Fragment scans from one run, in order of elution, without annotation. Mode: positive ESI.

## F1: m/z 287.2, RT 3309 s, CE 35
Peak m/z | 269.1 | 149.0 | 227.0 | 187.0 | 245.7 | 161.2 | 255.2 | 177.2 | 244.9 | 259.1 | 225.0 | 199.1 | 287.0 | 110.8
norm. int. | 100 | 12 | 10 | 10 | 9 | 8 | 8 | 8 | 8 | 7 | 6 | 6 | 5 | 5

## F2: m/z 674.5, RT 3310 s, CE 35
Peak m/z | 657.2 | 221.0 | 656.3 | 459.0 | 619.5 | 646.6 | 335.4 | 633.1 | 631.6 | 265.2 | 310.7 | 405.4 | 309.5 | 266.9
norm. int. | 100 | 64 | 56 | 48 | 46 | 37 | 35 | 32 | 30 | 27 | 26 | 25 | 23 | 20

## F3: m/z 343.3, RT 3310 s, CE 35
Peak m/z | 325.2 | 307.1
norm. int. | 100 | 3

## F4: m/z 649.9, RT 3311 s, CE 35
Peak m/z | 631.4 | 632.3 | 429.3 | 371.1 | 524.5 | 383.9 | 604.8 | 387.1 | 606.1 | 614.6 | 449.0 | 303.1 | 557.2 | 245.2
norm. int. | 100 | 70 | 39 | 39 | 36 | 33 | 31 | 26 | 25 | 16 | 15 | 15 | 12 | 11

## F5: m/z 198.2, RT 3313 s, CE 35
Peak m/z | 97.0 | 82.9 | 121.0 | 107.0 | 68.9 | 94.9 | 80.9 | 92.9 | 110.8 | 113.9 | 99.9 | 128.1 | 180.0 | 66.8
norm. int. | 100 | 89 | 62 | 61 | 53 | 51 | 46 | 44 | 38 | 31 | 30 | 24 | 20 | 20

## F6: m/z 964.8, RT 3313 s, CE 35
Peak m/z | 947.4 | 946.3 | 407.2
norm. int. | 100 | 77 | 27

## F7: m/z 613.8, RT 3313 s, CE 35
Peak m/z | 595.2 | 305.4 | 567.5 | 481.0 | 415.2 | 584.5 | 578.2 | 576.6 | 455.0 | 604.9 | 307.3 | 221.0 | 373.0 | 473.2
norm. int. | 100 | 100 | 88 | 80 | 70 | 68 | 55 | 50 | 49 | 48 | 46 | 41 | 41 | 40

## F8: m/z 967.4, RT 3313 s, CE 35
Peak m/z | 542.1 | 948.7 | 922.4 | 833.3 | 635.4 | 926.7 | 953.3 | 513.4 | 687.1 | 804.7 | 967.4
norm. int. | 100 | 63 | 56 | 43 | 36 | 35 | 29 | 23 | 21 | 17 | 11

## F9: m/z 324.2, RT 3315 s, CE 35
Peak m/z | 268.1 | 212.0
norm. int. | 100 | 3

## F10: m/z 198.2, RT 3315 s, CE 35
Peak m/z | 82.9 | 97.0 | 107.0 | 120.9 | 94.9 | 68.9 | 80.9 | 92.9 | 111.0 | 99.8 | 127.9 | 113.9 | 125.0 | 180.1
norm. int. | 100 | 79 | 67 | 57 | 53 | 51 | 47 | 45 | 45 | 44 | 34 | 33 | 26 | 25

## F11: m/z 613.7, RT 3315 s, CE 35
Peak m/z | 596.2 | 539.5 | 571.3 | 593.0 | 605.4 | 307.4 | 415.1 | 349.4 | 500.2 | 573.2 | 595.5 | 567.8 | 220.7 | 427.5
norm. int. | 100 | 84 | 77 | 59 | 59 | 56 | 56 | 54 | 51 | 40 | 39 | 39 | 33 | 31

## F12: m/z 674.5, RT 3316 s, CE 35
Peak m/z | 440.4 | 657.2 | 655.7 | 634.0 | 629.8 | 654.2 | 283.8 | 631.5 | 603.1 | 540.9 | 336.3 | 639.5 | 627.9 | 419.3
norm. int. | 100 | 92 | 88 | 51 | 50 | 45 | 28 | 28 | 27 | 26 | 24 | 23 | 22 | 21

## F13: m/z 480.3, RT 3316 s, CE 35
Peak m/z | 462.6 | 428.9 | 463.4 | 367.2 | 283.5 | 406.9 | 434.9 | 336.3 | 413.3 | 256.3 | 382.4 | 329.2 | 339.2 | 147.8
norm. int. | 100 | 55 | 54 | 51 | 45 | 37 | 33 | 26 | 25 | 24 | 24 | 24 | 23 | 22

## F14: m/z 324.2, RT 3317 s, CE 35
Peak m/z | 268.1 | 212.0
norm. int. | 100 | 3

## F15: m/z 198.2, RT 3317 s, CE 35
Peak m/z | 97.0 | 82.8 | 94.9 | 121.0 | 106.9 | 81.0 | 93.0 | 68.9 | 111.0 | 100.0 | 114.0 | 128.1 | 125.0 | 180.0
norm. int. | 100 | 96 | 60 | 60 | 59 | 55 | 38 | 38 | 32 | 27 | 26 | 25 | 22 | 21

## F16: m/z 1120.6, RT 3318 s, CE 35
Peak m/z | 990.1 | 778.3 | 890.0 | 1082.1 | 857.7 | 860.8 | 315.9 | 949.1 | 758.0 | 666.1
norm. int. | 100 | 55 | 38 | 24 | 24 | 18 | 16 | 15 | 15 | 13

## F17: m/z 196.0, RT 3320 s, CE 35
Peak m/z | 154.9 | 139.0 | 175.2 | 178.1 | 138.1 | 154.1 | 134.0 | 168.0 | 161.0 | 88.9 | 179.1 | 152.2 | 80.9 | 152.9
norm. int. | 100 | 40 | 34 | 21 | 17 | 15 | 9 | 8 | 7 | 6 | 5 | 4 | 4 | 3

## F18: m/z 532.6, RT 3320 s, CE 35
Peak m/z | 282.4 | 515.2 | 514.3 | 532.8 | 504.3 | 505.1 | 497.2 | 283.3 | 472.6 | 532.2 | 466.0 | 479.0 | 511.5 | 445.4
norm. int. | 100 | 67 | 38 | 15 | 15 | 12 | 11 | 11 | 11 | 9 | 9 | 9 | 9 | 7

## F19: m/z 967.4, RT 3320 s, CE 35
Peak m/z | 949.0 | 930.8 | 840.5 | 517.2 | 947.0 | 685.6 | 743.6 | 879.7 | 950.5
norm. int. | 100 | 74 | 47 | 30 | 28 | 27 | 21 | 18 | 16

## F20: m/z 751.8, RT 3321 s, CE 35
Peak m/z | 506.8 | 751.6 | 733.2 | 373.3 | 736.6 | 742.3 | 679.9 | 743.6 | 618.6 | 639.1 | 309.5 | 715.0 | 633.0 | 496.7
norm. int. | 100 | 88 | 71 | 42 | 32 | 29 | 20 | 19 | 18 | 15 | 14 | 14 | 13 | 12

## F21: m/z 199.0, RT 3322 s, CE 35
Peak m/z | 96.8 | 82.9 | 158.0 | 110.9 | 107.0 | 92.9 | 80.9 | 181.0 | 68.9 | 95.0 | 120.9 | 157.3 | 128.0 | 99.9
norm. int. | 100 | 96 | 80 | 64 | 53 | 51 | 50 | 50 | 48 | 48 | 46 | 40 | 30 | 26

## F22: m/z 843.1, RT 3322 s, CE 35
Peak m/z | 825.5 | 823.9 | 827.7 | 807.7 | 811.4 | 307.1 | 821.8 | 406.0 | 452.1 | 561.5 | 843.1 | 769.3 | 804.8
norm. int. | 100 | 95 | 95 | 82 | 78 | 72 | 59 | 48 | 46 | 43 | 33 | 18 | 16

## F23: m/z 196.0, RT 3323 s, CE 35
Peak m/z | 154.8 | 139.0 | 175.4 | 137.9 | 178.1 | 133.8 | 172.7 | 151.9 | 83.7 | 184.5 | 168.1 | 187.0
norm. int. | 100 | 31 | 30 | 23 | 13 | 7 | 7 | 6 | 6 | 6 | 6 | 3

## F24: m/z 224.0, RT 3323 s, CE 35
Peak m/z | 182.8 | 200.8 | 207.0 | 206.1 | 208.0
norm. int. | 100 | 8 | 6 | 4 | 4

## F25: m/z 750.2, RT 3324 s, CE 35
Peak m/z | 732.3 | 630.4 | 715.6 | 690.6 | 730.9 | 265.3 | 662.8 | 631.4 | 703.7 | 650.5 | 720.5 | 291.2 | 333.3
norm. int. | 100 | 51 | 48 | 46 | 41 | 36 | 31 | 30 | 24 | 21 | 20 | 18 | 9

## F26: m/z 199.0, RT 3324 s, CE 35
Peak m/z | 158.0 | 83.0 | 96.9 | 181.1 | 107.0 | 110.9 | 93.0 | 114.0 | 121.0 | 80.9 | 68.8 | 94.9 | 99.9 | 78.9
norm. int. | 100 | 78 | 68 | 59 | 44 | 43 | 43 | 42 | 40 | 39 | 36 | 36 | 34 | 24

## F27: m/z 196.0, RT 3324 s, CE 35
Peak m/z | 154.9 | 139.0 | 178.1 | 137.9 | 133.9 | 178.9 | 175.3 | 168.0 | 149.8 | 187.0 | 136.9 | 161.1 | 160.1 | 151.8
norm. int. | 100 | 66 | 20 | 17 | 14 | 14 | 13 | 11 | 10 | 10 | 6 | 6 | 6 | 5

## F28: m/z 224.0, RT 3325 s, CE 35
Peak m/z | 182.8 | 208.1 | 206.0 | 207.2
norm. int. | 100 | 7 | 4 | 3

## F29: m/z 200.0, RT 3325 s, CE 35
Peak m/z | 158.9 | 181.9 | 80.8 | 83.8 | 82.9
norm. int. | 100 | 6 | 4 | 3 | 3

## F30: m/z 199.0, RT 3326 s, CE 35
Peak m/z | 82.8 | 96.9 | 157.9 | 107.0 | 111.0 | 181.0 | 95.0 | 121.0 | 80.8 | 92.9 | 68.9 | 113.9 | 100.0 | 163.1
norm. int. | 100 | 88 | 82 | 68 | 63 | 61 | 60 | 54 | 52 | 48 | 44 | 42 | 34 | 30

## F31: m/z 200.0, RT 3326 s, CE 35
Peak m/z | 158.8 | 182.0 | 82.9
norm. int. | 100 | 8 | 4

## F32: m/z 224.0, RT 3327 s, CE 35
Peak m/z | 182.9 | 207.1 | 208.1 | 200.9 | 206.0
norm. int. | 100 | 8 | 7 | 4 | 4

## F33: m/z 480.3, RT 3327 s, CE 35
Peak m/z | 462.4 | 463.4 | 283.6 | 436.5 | 439.0 | 439.9 | 406.9 | 350.2 | 284.5 | 257.0 | 451.4 | 323.2 | 198.9 | 285.4
norm. int. | 100 | 39 | 32 | 22 | 21 | 20 | 16 | 14 | 12 | 11 | 11 | 10 | 10 | 10

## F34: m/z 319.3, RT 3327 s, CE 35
Peak m/z | 178.9 | 301.1 | 277.8 | 273.1 | 257.0 | 275.1 | 116.9 | 283.2 | 234.1 | 263.3 | 140.9 | 187.3 | 150.7 | 249.2
norm. int. | 100 | 73 | 27 | 26 | 24 | 23 | 21 | 16 | 11 | 10 | 10 | 10 | 10 | 8

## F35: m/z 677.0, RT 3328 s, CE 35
Peak m/z | 658.2 | 667.6 | 631.6 | 658.8 | 653.7 | 595.8 | 617.4 | 581.2 | 613.2 | 657.0 | 382.6 | 631.0 | 638.7 | 661.6
norm. int. | 100 | 62 | 34 | 30 | 29 | 25 | 24 | 21 | 20 | 19 | 17 | 16 | 15 | 15

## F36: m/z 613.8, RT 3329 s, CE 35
Peak m/z | 305.3 | 595.3 | 473.5 | 307.3 | 604.4 | 613.6 | 596.5 | 308.9 | 455.1 | 578.2 | 549.5 | 349.3 | 575.7 | 581.5
norm. int. | 100 | 94 | 84 | 78 | 44 | 41 | 39 | 32 | 29 | 27 | 26 | 25 | 25 | 22

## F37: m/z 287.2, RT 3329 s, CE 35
Peak m/z | 269.1 | 255.2 | 245.0 | 163.1 | 225.0 | 198.9 | 177.1 | 259.1 | 191.1 | 231.2 | 241.2 | 175.0 | 213.1 | 229.2
norm. int. | 100 | 21 | 12 | 11 | 11 | 9 | 9 | 8 | 8 | 8 | 7 | 6 | 6 | 5

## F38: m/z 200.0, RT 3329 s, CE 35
Peak m/z | 158.9 | 181.8 | 158.2 | 83.9 | 98.0
norm. int. | 100 | 7 | 6 | 4 | 3

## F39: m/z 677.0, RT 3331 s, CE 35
Peak m/z | 676.8 | 575.3 | 370.5 | 328.2 | 640.9 | 409.3 | 634.6 | 526.6 | 479.4 | 648.1 | 668.3 | 514.1 | 638.4 | 658.0
norm. int. | 100 | 35 | 23 | 16 | 15 | 13 | 12 | 10 | 9 | 9 | 6 | 6 | 5 | 5

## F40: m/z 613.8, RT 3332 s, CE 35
Peak m/z | 567.5 | 307.0 | 596.3 | 591.1 | 307.6 | 478.7 | 414.6 | 537.3 | 595.1 | 480.0 | 308.3 | 305.8 | 427.6 | 613.6
norm. int. | 100 | 87 | 84 | 56 | 48 | 44 | 39 | 36 | 34 | 33 | 33 | 33 | 31 | 30

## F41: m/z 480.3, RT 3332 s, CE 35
Peak m/z | 462.2 | 463.3 | 471.0 | 451.9 | 438.7 | 435.3 | 350.4 | 443.7 | 440.8 | 439.3 | 417.3 | 434.0 | 326.9 | 444.4
norm. int. | 100 | 88 | 86 | 32 | 28 | 26 | 22 | 19 | 19 | 19 | 18 | 17 | 15 | 14

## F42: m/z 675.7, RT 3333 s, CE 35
Peak m/z | 657.7 | 522.7 | 574.0 | 652.1 | 337.2 | 633.9 | 613.2 | 637.9 | 675.6 | 621.3 | 371.4 | 416.3 | 476.7 | 640.2
norm. int. | 100 | 58 | 43 | 38 | 37 | 35 | 34 | 32 | 30 | 29 | 27 | 24 | 22 | 18

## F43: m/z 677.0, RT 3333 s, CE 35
Peak m/z | 659.2 | 643.6 | 618.4 | 649.2 | 349.4 | 352.3 | 658.2 | 361.0 | 495.8 | 675.4 | 641.5 | 499.3 | 625.4 | 208.9
norm. int. | 100 | 70 | 61 | 50 | 44 | 37 | 36 | 34 | 33 | 32 | 31 | 30 | 28 | 22

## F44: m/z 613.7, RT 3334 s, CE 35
Peak m/z | 596.5 | 307.4 | 606.2 | 535.0 | 597.3 | 578.6 | 551.8 | 227.1 | 609.1 | 399.3 | 446.3 | 306.3 | 496.6 | 557.6
norm. int. | 100 | 41 | 30 | 29 | 18 | 18 | 17 | 16 | 14 | 14 | 14 | 12 | 12 | 11

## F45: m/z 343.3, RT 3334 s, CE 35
Peak m/z | 325.3 | 307.1
norm. int. | 100 | 3

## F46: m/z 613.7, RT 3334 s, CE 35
Peak m/z | 415.2 | 307.4 | 455.1 | 306.4 | 554.6 | 595.9 | 565.4 | 443.1 | 308.5 | 303.4 | 349.4 | 559.2 | 613.7 | 268.6
norm. int. | 100 | 87 | 51 | 45 | 44 | 41 | 33 | 32 | 32 | 27 | 26 | 21 | 20 | 20

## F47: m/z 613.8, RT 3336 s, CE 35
Peak m/z | 595.3 | 307.4 | 305.5 | 415.5 | 306.7 | 596.6 | 605.2 | 567.4 | 396.8 | 261.0 | 568.3 | 578.0 | 455.1 | 264.9
norm. int. | 100 | 74 | 64 | 62 | 57 | 53 | 49 | 46 | 30 | 27 | 25 | 23 | 21 | 21

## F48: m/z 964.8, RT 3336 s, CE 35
Peak m/z | 947.0 | 956.2 | 927.4 | 783.6 | 910.2
norm. int. | 100 | 30 | 15 | 11 | 7

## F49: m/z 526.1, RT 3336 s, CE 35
Peak m/z | 508.7 | 367.0 | 385.1 | 327.2 | 509.3 | 507.3 | 293.3 | 294.4 | 180.1 | 480.2 | 447.5 | 422.3 | 426.9 | 397.9
norm. int. | 100 | 90 | 90 | 62 | 54 | 52 | 40 | 40 | 36 | 36 | 26 | 26 | 22 | 22

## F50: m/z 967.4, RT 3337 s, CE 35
Peak m/z | 903.6 | 821.2 | 939.6
norm. int. | 100 | 82 | 53

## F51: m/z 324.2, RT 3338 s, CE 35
Peak m/z | 268.1
norm. int. | 100

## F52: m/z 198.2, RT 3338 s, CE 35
Peak m/z | 82.9 | 96.9 | 94.9 | 121.0 | 106.9 | 80.9 | 92.9 | 68.9 | 114.0 | 99.9 | 128.0 | 110.9 | 180.1 | 85.9
norm. int. | 100 | 95 | 65 | 57 | 53 | 52 | 45 | 41 | 37 | 37 | 34 | 33 | 25 | 20

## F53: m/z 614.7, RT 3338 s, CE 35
Peak m/z | 307.4 | 596.3 | 597.2 | 355.3 | 592.5 | 572.1 | 535.4 | 569.1 | 397.1 | 551.3 | 577.9 | 416.3 | 439.3 | 351.6
norm. int. | 100 | 97 | 55 | 39 | 32 | 22 | 22 | 21 | 21 | 21 | 18 | 18 | 17 | 16

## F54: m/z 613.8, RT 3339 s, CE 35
Peak m/z | 455.3 | 596.4 | 415.2 | 439.2 | 591.1 | 307.4 | 413.6 | 552.7 | 568.1 | 552.0 | 349.5 | 306.5 | 577.4 | 523.9
norm. int. | 100 | 100 | 95 | 77 | 77 | 61 | 54 | 48 | 39 | 38 | 35 | 30 | 29 | 29

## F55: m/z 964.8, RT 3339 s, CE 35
Peak m/z | 965.2 | 944.9 | 818.8
norm. int. | 100 | 70 | 21

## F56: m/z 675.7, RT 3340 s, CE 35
Peak m/z | 663.2 | 657.3 | 675.9 | 489.2 | 460.0 | 476.9 | 354.6 | 615.7 | 659.0 | 635.0 | 441.2 | 392.8 | 407.2 | 630.8
norm. int. | 100 | 98 | 52 | 44 | 40 | 36 | 33 | 32 | 29 | 26 | 25 | 23 | 21 | 19

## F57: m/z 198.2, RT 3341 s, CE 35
Peak m/z | 97.0 | 82.8 | 107.0 | 120.9 | 80.9 | 94.9 | 68.9 | 92.9 | 113.9 | 99.9 | 110.9 | 125.0 | 85.9 | 128.1
norm. int. | 100 | 80 | 57 | 56 | 50 | 49 | 46 | 40 | 38 | 34 | 29 | 26 | 25 | 23

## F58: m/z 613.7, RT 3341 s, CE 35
Peak m/z | 307.3 | 597.4 | 596.3 | 343.3 | 578.6 | 350.3 | 447.1 | 594.9 | 495.1 | 568.9 | 205.3 | 323.2 | 408.4 | 322.5
norm. int. | 100 | 38 | 38 | 36 | 33 | 31 | 30 | 26 | 25 | 24 | 23 | 21 | 18 | 18

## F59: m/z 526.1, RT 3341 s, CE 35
Peak m/z | 509.4 | 507.4 | 508.2 | 327.2 | 367.3 | 176.9 | 490.1 | 185.0 | 484.9 | 350.4 | 182.0 | 220.7 | 312.9 | 467.0
norm. int. | 100 | 91 | 70 | 48 | 46 | 41 | 34 | 26 | 23 | 20 | 20 | 19 | 18 | 16

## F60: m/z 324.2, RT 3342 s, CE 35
Peak m/z | 268.1 | 212.0
norm. int. | 100 | 3

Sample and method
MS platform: LTQ-FT (Thermo Fisher Scientific)
Sample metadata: blank injection
Data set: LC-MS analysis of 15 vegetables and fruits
